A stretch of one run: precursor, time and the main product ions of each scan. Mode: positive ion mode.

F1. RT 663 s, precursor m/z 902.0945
190.897: 4
200.121: 4
417.248: 9
533.334: 5
591.366: 6
649.418: 7
707.444: 8
765.499: 5
823.547: 5
824.541: 4
899.128: 6
899.615: 4
900.123: 6
902.097: 100

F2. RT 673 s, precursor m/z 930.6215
87.045: 4
99.081: 6
117.092: 4
200.120: 7
258.163: 6
417.245: 4
591.373: 5
649.426: 4
707.459: 7
765.499: 5
823.530: 7
928.142: 5
928.652: 5
930.622: 100

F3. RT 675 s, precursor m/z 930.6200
200.119: 4
203.128: 3
417.250: 4
475.296: 5
533.327: 8
591.376: 7
707.463: 4
765.493: 4
881.593: 4
882.590: 3
928.151: 6
928.642: 5
930.620: 100

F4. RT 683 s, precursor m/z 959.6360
87.044: 4
99.079: 5
157.122: 6
417.252: 4
475.289: 6
533.337: 6
591.377: 7
649.413: 8
707.445: 4
765.505: 5
881.585: 4
957.153: 6
957.659: 6
959.639: 100

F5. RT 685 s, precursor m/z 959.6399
99.081: 4
200.122: 5
475.288: 5
533.327: 6
591.370: 6
649.413: 5
708.458: 4
765.487: 5
823.534: 4
824.547: 4
881.573: 4
957.167: 4
957.664: 6
959.640: 100

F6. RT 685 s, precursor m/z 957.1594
87.047: 41
99.074: 48
157.120: 51
200.122: 54
203.125: 39
417.244: 42
475.276: 61
533.327: 73
591.374: 100
649.419: 85
707.453: 66
765.494: 63
823.545: 78
957.152: 61

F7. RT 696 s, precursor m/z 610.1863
149.044: 24
167.055: 34
221.086: 12
239.093: 40
240.094: 21
281.051: 15
285.012: 30
286.009: 11
299.063: 44
355.071: 100
356.072: 25
357.068: 19
416.038: 13
419.001: 12

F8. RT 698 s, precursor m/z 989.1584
87.045: 6
175.138: 5
475.293: 5
533.340: 8
649.410: 7
707.439: 6
708.455: 5
765.490: 5
766.499: 7
824.543: 4
825.560: 5
881.583: 6
986.690: 9
989.163: 100

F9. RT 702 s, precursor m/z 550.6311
550.556: 4
550.629: 100

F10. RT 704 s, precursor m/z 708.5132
439.203: 8
495.267: 56
496.275: 16
497.278: 5
551.331: 79
552.336: 27
607.392: 100
608.398: 36
609.402: 12
663.457: 80
664.460: 29
665.457: 5
705.480: 9
708.514: 6

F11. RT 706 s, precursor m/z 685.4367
665.460: 1
685.437: 100

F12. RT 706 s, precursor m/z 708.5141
439.201: 7
495.267: 55
496.270: 21
497.266: 2
551.329: 74
552.335: 29
553.329: 5
607.393: 100
608.395: 34
609.398: 7
663.453: 85
664.459: 36
665.458: 10
708.507: 3

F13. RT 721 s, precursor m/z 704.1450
417.249: 70
481.304: 100
607.365: 75
663.450: 82
701.443: 67

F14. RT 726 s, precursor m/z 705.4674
417.249: 9
452.287: 8
475.288: 9
495.270: 8
551.333: 10
607.388: 11
690.130: 8
705.464: 100

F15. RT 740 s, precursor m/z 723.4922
452.287: 11
475.289: 14
533.333: 11
539.365: 13
591.374: 10
685.434: 100
686.444: 23
707.450: 11
709.470: 14
721.489: 12

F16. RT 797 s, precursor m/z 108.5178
57.938: 14
72.938: 15
87.004: 34
88.005: 15
89.940: 7
90.948: 41
96.009: 8
97.010: 16
97.955: 5
99.948: 100
100.943: 9
106.016: 7

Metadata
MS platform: maXis
Preparation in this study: Standard ethanol extraction; C18 reversed-phase UHPLC, Bruker maXis Impact QTOF, positive polarity LC-MS/MS.
Study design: Untargeted metabolomics survey of fermented liquids, beverages and infant formulas from the Global FoodOmics project, extracted with ethanol. The runs cover many different food types with no treatment design; blanks and standard mixes are included.
Method: C18 RP-UHPLC, positive polarity, maXis Impact
Run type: standard
Material: standard mix
Dataset: GFOP - Food - Plate18 fermentedLQ
